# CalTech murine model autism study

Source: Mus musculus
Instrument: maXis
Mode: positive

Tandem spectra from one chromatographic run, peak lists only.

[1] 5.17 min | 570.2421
(86.044, 3);
(179.047, 5);
(205.974, 3);
(281.155, 3);
(382.913, 3);
(392.826, 3);
(429.256, 3);
(482.186, 3);
(496.267, 3);
(516.216, 11);
(533.193, 3);
(534.218, 8);
(536.219, 3);
(552.238, 14);
(553.239, 11);
(561.246, 4);
(568.224, 6);
(570.240, 100)

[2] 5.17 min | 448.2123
(162.020, 12);
(164.016, 11);
(172.119, 11);
(179.049, 18);
(198.131, 14);
(199.115, 11);
(203.108, 10);
(216.140, 21);
(298.943, 10);
(301.160, 90);
(302.158, 20);
(307.962, 10);
(319.165, 12);
(373.177, 12);
(424.175, 11);
(446.300, 13);
(446.367, 17);
(448.208, 100)

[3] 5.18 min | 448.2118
(116.022, 4);
(129.072, 4);
(133.976, 5);
(162.020, 12);
(190.234, 5);
(202.962, 5);
(212.137, 4);
(216.137, 10);
(245.087, 6);
(301.157, 60);
(302.150, 10);
(319.175, 11);
(373.167, 7);
(421.044, 5);
(446.162, 5);
(446.288, 10);
(446.368, 30);
(448.212, 100)

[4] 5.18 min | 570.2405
(116.003, 6);
(286.131, 6);
(331.961, 6);
(382.889, 6);
(449.473, 5);
(502.168, 8);
(504.471, 7);
(516.192, 5);
(527.015, 7);
(534.222, 15);
(537.215, 6);
(537.273, 7);
(546.736, 10);
(547.024, 7);
(550.215, 6);
(552.226, 12);
(553.236, 11);
(570.245, 100)

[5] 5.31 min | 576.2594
(164.930, 5);
(168.955, 100);
(169.955, 6);
(372.298, 6);
(416.317, 7);
(434.327, 7);
(456.267, 6);
(457.308, 6);
(462.277, 8);
(479.264, 6);
(498.323, 5);
(506.513, 9);
(532.050, 6);
(554.246, 6);
(570.241, 7);
(573.246, 11);
(574.247, 19);
(576.257, 63)

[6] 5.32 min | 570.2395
(162.936, 11);
(164.929, 3);
(180.948, 7);
(424.891, 2);
(428.250, 3);
(446.255, 2);
(456.307, 11);
(457.314, 4);
(516.213, 2);
(534.219, 6);
(536.273, 10);
(551.172, 2);
(552.232, 10);
(554.235, 2);
(567.270, 3);
(568.210, 2);
(568.244, 2);
(570.240, 100)

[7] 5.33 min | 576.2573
(159.078, 8);
(168.953, 100);
(201.983, 5);
(215.132, 5);
(225.169, 8);
(297.141, 6);
(337.091, 5);
(373.284, 5);
(430.299, 11);
(494.358, 12);
(497.760, 5);
(503.666, 6);
(538.225, 5);
(538.267, 7);
(570.231, 10);
(574.222, 9);
(574.503, 6);
(576.256, 82)

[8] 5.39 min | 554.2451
(126.020, 3);
(337.250, 2);
(454.260, 2);
(462.265, 2);
(480.279, 3);
(481.275, 3);
(482.186, 2);
(488.214, 2);
(498.283, 2);
(499.272, 2);
(500.213, 8);
(501.216, 4);
(518.226, 16);
(519.228, 8);
(524.236, 2);
(536.237, 24);
(537.240, 9);
(554.245, 100)

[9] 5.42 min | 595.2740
(500.213, 4);
(518.226, 8);
(519.221, 3);
(536.235, 17);
(537.238, 7);
(554.245, 100);
(555.252, 26);
(556.252, 10);
(572.253, 15);
(573.259, 3)

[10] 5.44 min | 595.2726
(500.219, 5);
(518.225, 11);
(536.234, 24);
(537.241, 9);
(538.225, 2);
(554.246, 100);
(555.250, 24);
(556.247, 11);
(557.259, 2);
(572.255, 15);
(573.274, 3)

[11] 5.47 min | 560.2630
(126.021, 3);
(300.275, 3);
(300.773, 4);
(308.098, 4);
(462.269, 3);
(480.242, 3);
(480.282, 7);
(481.285, 3);
(482.290, 3);
(503.208, 3);
(518.236, 3);
(536.230, 3);
(539.236, 5);
(540.234, 3);
(542.248, 3);
(557.249, 8);
(558.248, 21);
(560.264, 100)

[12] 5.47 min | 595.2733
(500.219, 6);
(518.224, 6);
(536.235, 24);
(537.238, 9);
(538.241, 3);
(552.181, 2);
(552.230, 9);
(553.237, 4);
(554.246, 100);
(554.747, 6);
(555.251, 22);
(556.249, 11);
(559.572, 2);
(570.241, 3);
(572.253, 18);
(573.258, 6)

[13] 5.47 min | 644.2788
(354.117, 6);
(448.254, 3);
(462.273, 3);
(500.216, 8);
(518.225, 21);
(519.239, 4);
(536.237, 22);
(537.237, 7);
(552.231, 13);
(554.245, 100);
(555.248, 20);
(556.251, 10);
(557.242, 4);
(562.244, 5);
(562.737, 3);
(572.255, 18);
(573.261, 4);
(595.283, 4)

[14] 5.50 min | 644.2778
(237.125, 7);
(265.018, 8);
(292.045, 7);
(393.238, 7);
(395.295, 13);
(420.832, 9);
(480.280, 7);
(518.223, 25);
(519.234, 9);
(536.237, 30);
(537.252, 17);
(552.245, 11);
(554.045, 10);
(554.255, 100);
(555.251, 33);
(570.241, 17);
(572.249, 23);
(601.289, 7)

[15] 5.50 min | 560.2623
(126.020, 10);
(292.188, 6);
(297.128, 7);
(364.183, 5);
(479.263, 5);
(491.283, 5);
(500.208, 6);
(504.215, 6);
(518.233, 5);
(521.260, 5);
(542.251, 5);
(552.237, 11);
(553.593, 6);
(554.240, 8);
(557.271, 9);
(558.185, 7);
(558.248, 42);
(560.266, 100)

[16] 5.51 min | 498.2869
(126.020, 32);
(128.061, 15);
(145.104, 20);
(171.115, 21);
(208.061, 20);
(213.167, 29);
(325.263, 16);
(335.234, 21);
(337.263, 21);
(353.238, 12);
(355.259, 12);
(462.266, 31);
(478.259, 60);
(479.265, 31);
(480.280, 100);
(481.277, 28);
(496.270, 38);
(498.292, 77)

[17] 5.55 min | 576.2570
(120.084, 5);
(186.103, 5);
(268.161, 5);
(313.176, 6);
(317.319, 6);
(354.176, 5);
(438.795, 5);
(481.275, 6);
(489.316, 4);
(540.246, 6);
(540.504, 6);
(556.252, 6);
(570.242, 9);
(572.254, 5);
(573.234, 9);
(574.232, 10);
(574.498, 5);
(576.257, 100)

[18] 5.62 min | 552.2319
(132.097, 2);
(339.214, 2);
(404.065, 3);
(424.190, 2);
(488.165, 3);
(488.226, 3);
(490.218, 3);
(501.252, 2);
(506.215, 2);
(517.222, 3);
(518.214, 3);
(518.260, 5);
(519.236, 4);
(534.217, 14);
(535.212, 6);
(536.240, 13);
(545.244, 2);
(552.230, 100)

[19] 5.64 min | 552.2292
(86.951, 3);
(142.165, 3);
(148.003, 3);
(213.160, 3);
(259.005, 3);
(306.113, 3);
(366.119, 3);
(506.235, 3);
(513.223, 4);
(518.226, 6);
(526.988, 4);
(534.216, 12);
(535.222, 9);
(536.234, 15);
(537.238, 3);
(540.249, 3);
(550.218, 5);
(552.230, 100)

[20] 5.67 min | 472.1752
(119.081, 6);
(165.091, 100);
(170.033, 9);
(176.895, 5);
(195.082, 5);
(213.037, 6);
(222.089, 8);
(223.093, 10);
(238.099, 6);
(240.107, 39);
(325.072, 6);
(325.123, 84);
(326.122, 5);
(343.142, 9);
(359.123, 10);
(365.055, 6);
(406.201, 7);
(472.174, 62)

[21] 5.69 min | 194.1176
(89.061, 9);
(135.045, 28);
(143.083, 16);
(149.105, 10);
(150.101, 15);
(152.927, 10);
(165.068, 11);
(167.982, 12);
(170.000, 11);
(171.989, 5);
(190.993, 11);
(194.115, 100)

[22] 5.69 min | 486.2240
(83.078, 11);
(129.099, 13);
(162.023, 34);
(167.093, 13);
(178.986, 17);
(211.152, 13);
(237.145, 11);
(254.157, 32);
(339.172, 55);
(340.146, 16);
(340.179, 34);
(341.173, 14);
(357.184, 33);
(411.187, 21);
(412.192, 12);
(466.170, 10);
(472.738, 10);
(486.226, 100)

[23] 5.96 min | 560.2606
(150.001, 4);
(299.145, 3);
(300.145, 3);
(339.061, 4);
(475.167, 3);
(504.221, 3);
(506.223, 5);
(510.879, 2);
(524.248, 9);
(539.253, 3);
(540.239, 3);
(540.288, 3);
(543.300, 2);
(554.266, 3);
(557.246, 8);
(558.196, 4);
(558.250, 9);
(560.262, 100)

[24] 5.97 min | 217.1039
(133.926, 10);
(134.058, 10);
(140.006, 10);
(148.083, 12);
(158.010, 10);
(173.112, 9);
(174.092, 12);
(174.903, 17);
(174.968, 9);
(176.105, 10);
(190.127, 19);
(192.967, 10);
(194.988, 15);
(202.013, 12);
(202.122, 8);
(203.124, 12);
(209.958, 10);
(217.106, 100)

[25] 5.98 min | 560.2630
(392.008, 3);
(395.125, 2);
(404.027, 3);
(404.211, 4);
(414.285, 2);
(464.270, 3);
(487.208, 3);
(503.206, 2);
(504.088, 3);
(504.219, 8);
(519.485, 3);
(523.713, 2);
(524.249, 5);
(542.259, 4);
(557.250, 9);
(557.801, 3);
(558.247, 15);
(560.263, 100)

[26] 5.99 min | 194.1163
(98.983, 13);
(133.082, 9);
(135.042, 25);
(136.047, 18);
(137.098, 12);
(145.100, 9);
(147.115, 10);
(149.017, 9);
(153.021, 9);
(153.978, 9);
(159.023, 14);
(159.078, 7);
(185.023, 13);
(194.119, 100)

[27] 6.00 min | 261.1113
(105.070, 8);
(127.113, 16);
(131.004, 6);
(133.101, 7);
(158.015, 6);
(158.999, 12);
(162.101, 9);
(177.010, 10);
(179.105, 7);
(195.013, 9);
(199.185, 7);
(200.023, 6);
(209.026, 6);
(210.014, 8);
(219.028, 7);
(225.151, 6);
(243.152, 12);
(261.110, 100)

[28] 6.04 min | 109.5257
(77.999, 79);
(82.995, 60);
(86.006, 70);
(87.000, 57);
(88.004, 79);
(96.011, 100);
(97.010, 77);
(99.945, 83);
(99.989, 38)

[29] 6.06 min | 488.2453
(93.058, 13);
(119.086, 16);
(162.024, 21);
(170.956, 11);
(256.169, 18);
(257.180, 11);
(323.122, 12);
(341.192, 45);
(343.190, 13);
(359.205, 13);
(363.191, 12);
(369.033, 13);
(370.954, 11);
(400.091, 11);
(413.206, 14);
(426.248, 12);
(445.017, 11);
(488.239, 100)

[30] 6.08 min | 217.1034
(98.974, 5);
(101.059, 11);
(132.962, 9);
(140.003, 10);
(142.982, 12);
(147.014, 5);
(163.075, 10);
(170.957, 8);
(173.988, 36);
(175.991, 9);
(176.973, 12);
(177.011, 21);
(181.925, 12);
(189.019, 13);
(193.017, 30);
(198.145, 11);
(205.017, 9);
(217.104, 100)

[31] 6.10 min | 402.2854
(139.009, 10);
(144.126, 10);
(166.979, 10);
(169.121, 9);
(171.139, 13);
(178.954, 10);
(186.094, 9);
(193.948, 8);
(195.173, 19);
(234.866, 10);
(259.939, 10);
(265.172, 8);
(282.073, 9);
(291.035, 9);
(297.214, 16);
(376.832, 10);
(385.834, 9);
(402.284, 100)

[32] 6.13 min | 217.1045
(111.983, 7);
(133.922, 10);
(143.961, 7);
(168.980, 11);
(174.961, 12);
(176.030, 11);
(186.005, 8);
(195.133, 7);
(199.044, 11);
(205.034, 10);
(217.106, 100)

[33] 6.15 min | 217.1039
(98.973, 10);
(99.119, 7);
(111.975, 9);
(132.958, 19);
(133.924, 7);
(140.997, 11);
(158.009, 15);
(161.019, 11);
(165.034, 9);
(175.985, 11);
(179.000, 8);
(191.973, 8);
(192.029, 13);
(193.017, 9);
(195.023, 11);
(205.069, 10);
(210.990, 12);
(217.103, 100)

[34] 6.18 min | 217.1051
(122.031, 10);
(133.909, 9);
(140.997, 7);
(144.046, 9);
(150.973, 10);
(173.977, 10);
(174.985, 7);
(175.019, 7);
(175.948, 7);
(176.029, 8);
(177.024, 7);
(185.072, 12);
(186.907, 4);
(193.024, 11);
(193.972, 16);
(203.106, 5);
(217.106, 100)

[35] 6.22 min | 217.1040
(115.954, 9);
(132.966, 8);
(133.928, 7);
(157.008, 10);
(174.088, 19);
(174.966, 5);
(175.998, 8);
(176.019, 15);
(179.009, 8);
(187.997, 9);
(190.128, 12);
(209.034, 7);
(217.102, 100)

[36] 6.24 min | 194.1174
(82.945, 8);
(91.052, 10);
(117.090, 9);
(131.004, 9);
(135.024, 7);
(135.043, 29);
(148.976, 11);
(151.966, 5);
(171.948, 9);
(188.954, 7);
(190.948, 8);
(194.119, 100)

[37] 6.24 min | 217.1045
(97.992, 8);
(98.975, 7);
(110.102, 6);
(123.027, 6);
(133.925, 6);
(134.961, 11);
(152.902, 12);
(158.100, 8);
(174.953, 9);
(174.985, 8);
(176.970, 9);
(176.988, 8);
(179.022, 12);
(189.123, 11);
(207.042, 11);
(217.105, 100)

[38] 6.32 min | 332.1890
(117.074, 8);
(119.085, 7);
(132.012, 8);
(141.163, 8);
(195.074, 7);
(196.134, 8);
(212.104, 16);
(228.203, 9);
(230.121, 18);
(240.111, 9);
(253.061, 13);
(258.107, 8);
(269.989, 7);
(286.184, 14);
(291.151, 9);
(315.164, 12);
(322.139, 9);
(332.190, 100)

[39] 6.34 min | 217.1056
(98.975, 17);
(105.066, 11);
(107.027, 11);
(113.999, 17);
(129.061, 11);
(133.930, 9);
(144.001, 16);
(153.107, 18);
(158.156, 23);
(164.048, 13);
(165.043, 14);
(170.988, 11);
(176.951, 9);
(186.119, 11);
(192.990, 10);
(200.008, 9);
(205.108, 13);
(217.106, 100)

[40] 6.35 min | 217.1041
(98.975, 8);
(111.981, 7);
(117.003, 9);
(129.016, 6);
(140.004, 6);
(147.114, 8);
(149.009, 6);
(154.969, 9);
(158.014, 16);
(159.958, 7);
(177.008, 10);
(184.971, 9);
(192.009, 8);
(192.978, 16);
(193.040, 8);
(193.064, 7);
(194.942, 8);
(217.105, 100)

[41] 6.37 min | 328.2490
(85.028, 19);
(117.069, 11);
(121.062, 15);
(133.086, 15);
(149.129, 12);
(157.085, 12);
(161.998, 12);
(201.064, 14);
(204.101, 15);
(219.166, 13);
(231.982, 16);
(270.143, 15);
(284.124, 16);
(285.130, 15);
(287.147, 13);
(296.103, 13);
(309.101, 13);
(328.252, 100)

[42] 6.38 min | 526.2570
(85.011, 9);
(96.092, 8);
(99.986, 9);
(145.067, 9);
(175.143, 9);
(276.178, 19);
(294.191, 26);
(295.188, 12);
(353.200, 8);
(357.219, 10);
(379.207, 71);
(380.217, 9);
(397.201, 17);
(451.228, 25);
(470.538, 10);
(488.282, 9);
(523.251, 8);
(526.259, 100)

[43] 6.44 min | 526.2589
(79.053, 14);
(135.113, 14);
(143.084, 17);
(145.098, 14);
(148.002, 13);
(162.024, 10);
(179.046, 22);
(294.186, 19);
(379.206, 78);
(381.201, 23);
(450.115, 13);
(487.264, 12);
(488.264, 15);
(489.263, 12);
(505.272, 22);
(506.279, 28);
(523.297, 13);
(526.255, 100)

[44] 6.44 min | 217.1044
(98.975, 14);
(100.987, 6);
(106.049, 5);
(116.983, 12);
(119.001, 7);
(128.987, 6);
(132.958, 6);
(140.003, 5);
(147.114, 6);
(169.000, 9);
(169.982, 5);
(176.056, 7);
(182.233, 13);
(191.104, 6);
(192.973, 7);
(205.079, 7);
(214.047, 7);
(217.105, 100)

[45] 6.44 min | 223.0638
(96.920, 17);
(121.104, 15);
(128.987, 9);
(135.115, 13);
(139.997, 7);
(158.017, 13);
(165.069, 17);
(180.976, 15);
(181.921, 9);
(183.046, 21);
(192.024, 22);
(193.001, 12);
(194.120, 9);
(204.139, 10);
(207.031, 47);
(208.030, 20);
(209.011, 11);
(223.063, 100)

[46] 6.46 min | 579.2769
(308.087, 6);
(493.600, 3);
(500.232, 4);
(502.230, 17);
(503.233, 3);
(517.016, 2);
(520.240, 20);
(521.236, 5);
(531.251, 2);
(538.250, 65);
(538.756, 3);
(539.254, 21);
(540.250, 6);
(541.240, 3);
(556.263, 100);
(557.265, 32);
(558.266, 11);
(558.796, 3)

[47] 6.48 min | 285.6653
(137.060, 11);
(143.086, 12);
(151.006, 11);
(178.086, 12);
(197.109, 24);
(206.114, 38);
(215.120, 79);
(215.160, 9);
(224.125, 100);
(233.129, 71);
(236.135, 11);
(242.134, 26);
(251.142, 13);
(254.142, 31);
(262.887, 13);
(263.153, 90);
(272.152, 62);
(274.158, 26)

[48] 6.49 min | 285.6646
(185.010, 19);
(206.116, 23);
(212.126, 13);
(215.119, 62);
(224.124, 85);
(225.127, 13);
(233.132, 30);
(242.138, 18);
(245.136, 20);
(254.140, 32);
(260.148, 25);
(263.149, 100);
(267.241, 13);
(272.152, 57);
(274.158, 36);
(276.161, 27);
(284.112, 17);
(284.164, 14)

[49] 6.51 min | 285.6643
(93.070, 12);
(99.078, 16);
(114.028, 12);
(120.032, 13);
(145.098, 12);
(197.108, 32);
(205.119, 12);
(210.036, 15);
(215.116, 45);
(224.126, 100);
(233.129, 28);
(242.133, 17);
(251.138, 18);
(254.141, 39);
(255.120, 13);
(263.152, 30);
(272.037, 14);
(272.156, 12)

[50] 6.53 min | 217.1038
(83.048, 7);
(97.061, 10);
(103.047, 7);
(117.069, 6);
(118.967, 9);
(139.998, 6);
(158.010, 17);
(158.993, 6);
(174.945, 16);
(176.025, 6);
(176.960, 6);
(184.069, 9);
(184.998, 6);
(189.005, 8);
(195.000, 6);
(195.028, 12);
(202.075, 7);
(217.104, 100)

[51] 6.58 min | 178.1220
(97.990, 8);
(119.049, 15);
(121.061, 7);
(133.993, 6);
(149.058, 7);
(158.080, 9);
(159.015, 10);
(165.008, 6);
(178.121, 100)

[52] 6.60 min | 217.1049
(90.974, 6);
(98.983, 5);
(128.990, 5);
(132.963, 6);
(139.984, 6);
(141.000, 8);
(147.065, 5);
(148.074, 6);
(151.933, 6);
(159.011, 6);
(166.021, 10);
(174.977, 8);
(177.021, 5);
(182.097, 7);
(184.005, 7);
(194.984, 5);
(197.094, 6);
(217.105, 100)

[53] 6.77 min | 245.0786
(112.041, 8);
(124.073, 10);
(131.947, 4);
(135.011, 10);
(177.008, 20);
(179.975, 8);
(181.002, 11);
(193.006, 13);
(203.084, 8);
(206.141, 13);
(221.023, 10);
(245.075, 100)

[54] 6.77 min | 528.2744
(85.010, 17);
(129.866, 9);
(169.061, 12);
(179.051, 10);
(215.054, 9);
(231.112, 11);
(296.203, 29);
(306.924, 10);
(316.885, 9);
(336.063, 10);
(381.220, 29);
(382.203, 10);
(399.228, 9);
(423.934, 9);
(427.258, 12);
(512.251, 8);
(514.717, 9);
(528.270, 100)

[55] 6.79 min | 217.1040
(96.920, 9);
(98.986, 10);
(112.964, 11);
(136.960, 17);
(140.997, 10);
(150.930, 10);
(151.981, 13);
(153.935, 9);
(156.976, 10);
(161.887, 9);
(172.944, 20);
(174.923, 9);
(174.963, 10);
(177.011, 18);
(192.961, 9);
(193.998, 9);
(199.027, 7);
(217.106, 100)

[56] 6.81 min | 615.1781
(146.055, 3);
(236.918, 3);
(284.046, 4);
(379.201, 3);
(417.247, 3);
(425.174, 3);
(433.027, 3);
(433.752, 3);
(481.940, 4);
(497.155, 10);
(525.111, 3);
(526.212, 3);
(532.915, 3);
(535.766, 3);
(556.162, 24);
(557.174, 5);
(561.284, 3);
(615.176, 100)

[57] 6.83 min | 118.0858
(98.974, 8);
(118.087, 100)

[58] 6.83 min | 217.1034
(84.959, 6);
(134.886, 6);
(134.962, 20);
(135.921, 10);
(136.958, 6);
(140.996, 9);
(142.955, 7);
(151.937, 10);
(158.012, 8);
(161.090, 11);
(175.026, 10);
(179.073, 11);
(185.010, 6);
(199.038, 7);
(204.031, 5);
(217.104, 100)

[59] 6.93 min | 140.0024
(82.946, 8);
(98.975, 100);
(108.960, 13);
(116.985, 8);
(120.992, 7);
(121.037, 7);
(123.114, 6);
(126.972, 16);
(128.027, 13)

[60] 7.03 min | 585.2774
(184.074, 59);
(185.078, 11);
(238.097, 16);
(243.137, 11);
(274.964, 17);
(358.108, 12);
(420.242, 15);
(423.435, 14);
(437.705, 14);
(450.324, 12);
(451.288, 15);
(498.335, 12);
(531.945, 12);
(536.973, 13);
(552.359, 15);
(566.326, 28);
(567.268, 45);
(585.281, 100)

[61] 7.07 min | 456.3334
(85.027, 13);
(173.127, 13);
(225.022, 7);
(256.873, 8);
(266.051, 8);
(308.100, 8);
(312.981, 9);
(329.034, 8);
(354.021, 9);
(362.226, 9);
(365.091, 8);
(370.011, 9);
(387.004, 10);
(404.688, 9);
(416.097, 10);
(423.253, 12);
(426.690, 9);
(456.334, 100)

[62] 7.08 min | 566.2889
(116.016, 10);
(131.085, 9);
(179.050, 15);
(184.073, 9);
(241.193, 6);
(311.152, 8);
(317.190, 6);
(334.217, 9);
(335.220, 12);
(419.243, 11);
(420.242, 16);
(437.249, 13);
(445.255, 9);
(471.344, 7);
(491.253, 15);
(549.272, 9);
(563.894, 7);
(566.292, 100)

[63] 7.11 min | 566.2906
(179.049, 23);
(215.057, 10);
(233.060, 17);
(316.209, 15);
(327.061, 10);
(334.206, 10);
(379.071, 11);
(409.655, 14);
(419.235, 49);
(450.948, 11);
(469.967, 12);
(473.111, 11);
(487.904, 10);
(488.902, 10);
(492.271, 10);
(530.190, 12);
(558.283, 11);
(566.286, 100)

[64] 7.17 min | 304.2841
(80.947, 9);
(114.920, 12);
(115.037, 6);
(122.081, 28);
(140.995, 5);
(161.093, 6);
(163.097, 7);
(179.105, 12);
(184.007, 6);
(184.072, 17);
(222.961, 7);
(269.084, 9);
(272.979, 8);
(280.019, 10);
(283.789, 6);
(286.286, 6);
(289.125, 9);
(304.289, 100)

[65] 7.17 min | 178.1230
(74.931, 16);
(100.018, 10);
(104.049, 13);
(109.972, 13);
(119.055, 21);
(120.944, 7);
(133.102, 17);
(149.011, 7);
(167.094, 9);
(178.121, 100)

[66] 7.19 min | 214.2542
(117.066, 56);
(120.145, 64);
(131.937, 88);
(132.957, 86);
(142.947, 38);
(148.994, 78);
(153.113, 44);
(155.163, 78);
(158.019, 48);
(167.966, 46);
(170.959, 36);
(170.992, 56);
(173.860, 66);
(173.962, 52);
(183.200, 46);
(185.995, 60);
(189.968, 44);
(191.972, 100)

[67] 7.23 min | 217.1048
(133.936, 17);
(133.966, 5);
(134.882, 7);
(135.921, 5);
(158.014, 9);
(159.006, 8);
(174.988, 5);
(175.950, 6);
(175.991, 6);
(176.967, 18);
(177.006, 6);
(187.002, 8);
(192.996, 3);
(193.173, 8);
(217.104, 100)

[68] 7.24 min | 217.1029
(127.006, 6);
(128.967, 5);
(133.930, 6);
(134.966, 14);
(147.081, 7);
(152.969, 7);
(159.944, 5);
(173.987, 5);
(174.952, 13);
(174.982, 5);
(175.095, 8);
(177.025, 9);
(180.103, 5);
(182.026, 8);
(193.016, 7);
(193.972, 6);
(215.088, 5);
(217.104, 100)

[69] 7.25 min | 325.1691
(85.011, 12);
(91.052, 12);
(106.024, 12);
(130.052, 19);
(148.044, 11);
(158.023, 12);
(173.132, 13);
(179.046, 13);
(227.187, 10);
(228.169, 10);
(256.064, 10);
(264.143, 17);
(267.129, 11);
(294.159, 18);
(308.088, 16);
(317.662, 12);
(323.183, 11);
(325.172, 100)

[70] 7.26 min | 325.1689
(84.043, 14);
(114.030, 14);
(115.080, 20);
(118.914, 13);
(132.019, 14);
(152.933, 16);
(179.056, 14);
(180.037, 14);
(192.982, 19);
(235.906, 14);
(245.050, 17);
(265.058, 14);
(270.155, 16);
(283.174, 14);
(283.709, 23);
(308.097, 32);
(316.661, 17);
(325.170, 100)

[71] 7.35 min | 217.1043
(86.061, 12);
(98.977, 11);
(135.927, 8);
(136.909, 15);
(140.005, 10);
(140.997, 8);
(142.012, 6);
(156.889, 5);
(156.984, 9);
(158.014, 9);
(165.002, 12);
(170.006, 10);
(170.060, 11);
(174.993, 8);
(175.978, 8);
(176.982, 12);
(199.005, 10);
(217.103, 100)

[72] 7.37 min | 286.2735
(90.973, 11);
(101.079, 6);
(102.965, 7);
(121.107, 11);
(149.013, 7);
(153.022, 8);
(176.914, 7);
(202.957, 15);
(225.077, 7);
(242.075, 9);
(249.187, 14);
(254.998, 10);
(256.004, 10);
(268.265, 100);
(269.271, 8);
(269.305, 7);
(282.871, 16);
(286.276, 89)

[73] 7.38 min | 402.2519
(172.097, 9);
(173.108, 26);
(187.122, 42);
(188.132, 11);
(198.105, 9);
(227.155, 29);
(318.158, 9);
(341.121, 8);
(344.177, 23);
(367.196, 16);
(368.196, 8);
(372.207, 88);
(373.210, 28);
(386.221, 9);
(387.233, 24);
(388.236, 26);
(400.267, 10);
(402.252, 100)

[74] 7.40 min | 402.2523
(131.091, 4);
(173.108, 13);
(186.117, 4);
(187.122, 16);
(197.107, 6);
(201.139, 6);
(227.155, 12);
(318.154, 5);
(332.175, 6);
(335.927, 4);
(344.175, 16);
(345.180, 11);
(367.196, 12);
(372.207, 39);
(373.207, 15);
(387.232, 10);
(388.234, 16);
(402.253, 100)
